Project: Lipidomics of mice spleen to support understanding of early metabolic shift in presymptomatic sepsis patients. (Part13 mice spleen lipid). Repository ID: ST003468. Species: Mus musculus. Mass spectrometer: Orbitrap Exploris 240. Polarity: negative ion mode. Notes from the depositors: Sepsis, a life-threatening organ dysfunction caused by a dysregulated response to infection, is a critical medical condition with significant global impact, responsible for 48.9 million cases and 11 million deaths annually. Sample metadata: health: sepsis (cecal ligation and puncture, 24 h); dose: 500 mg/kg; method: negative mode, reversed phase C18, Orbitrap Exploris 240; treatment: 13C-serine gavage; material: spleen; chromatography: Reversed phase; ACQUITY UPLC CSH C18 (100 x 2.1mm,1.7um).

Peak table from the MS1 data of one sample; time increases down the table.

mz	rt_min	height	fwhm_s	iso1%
911.570	7.37	4.1e5	7	61
843.549	7.37	3.1e5	11	-
1154.463	7.37	1.3e5	12	52
1092.493	7.38	1.9e5	11	47
877.126	7.38	1.5e5	15	-
256.955	7.40	8.2e5	78	-
346.018	7.41	2.6e5	48	-
228.960	7.41	1.5e5	39	-
814.500	7.42	1.1e5	9	-
721.501	7.43	1.8e5	9	-
502.138	7.44	2.6e5	10	33
205.840	7.44	2.5e5	9	-
217.866	7.44	2.1e5	8	-
261.892	7.44	2.1e5	7	-
492.109	7.44	1.8e5	9	-
263.889	7.44	1.4e5	8	-
219.845	7.46	6.7e5	10	-
221.842	7.46	4.1e5	11	-
207.837	7.46	3.2e5	9	-
229.921	7.46	2.2e5	9	-
879.593	7.46	2.1e5	10	-
308.908	7.46	1.2e5	9	-
231.918	7.46	1.2e5	10	-
720.497	7.47	2.9e5	8	-
257.819	7.47	1.5e5	10	-
372.901	7.48	1.3e5	9	-
440.888	7.48	1.3e5	9	-
255.822	7.49	1.8e5	9	-
494.106	7.49	1.5e5	12	-
912.029	7.50	1.1e5	5	-
968.084	7.51	2.1e5	5	63
791.532	7.51	1.8e5	9	-
958.055	7.51	1.4e5	4	-
748.520	7.52	7.2e5	9	32
856.510	7.52	3.1e5	8	64
983.536	7.52	2.4e5	10	-
853.134	7.52	2.3e5	8	-
842.547	7.52	2.0e5	10	-
982.087	7.52	1.8e5	5	73
772.528	7.52	1.8e5	9	-
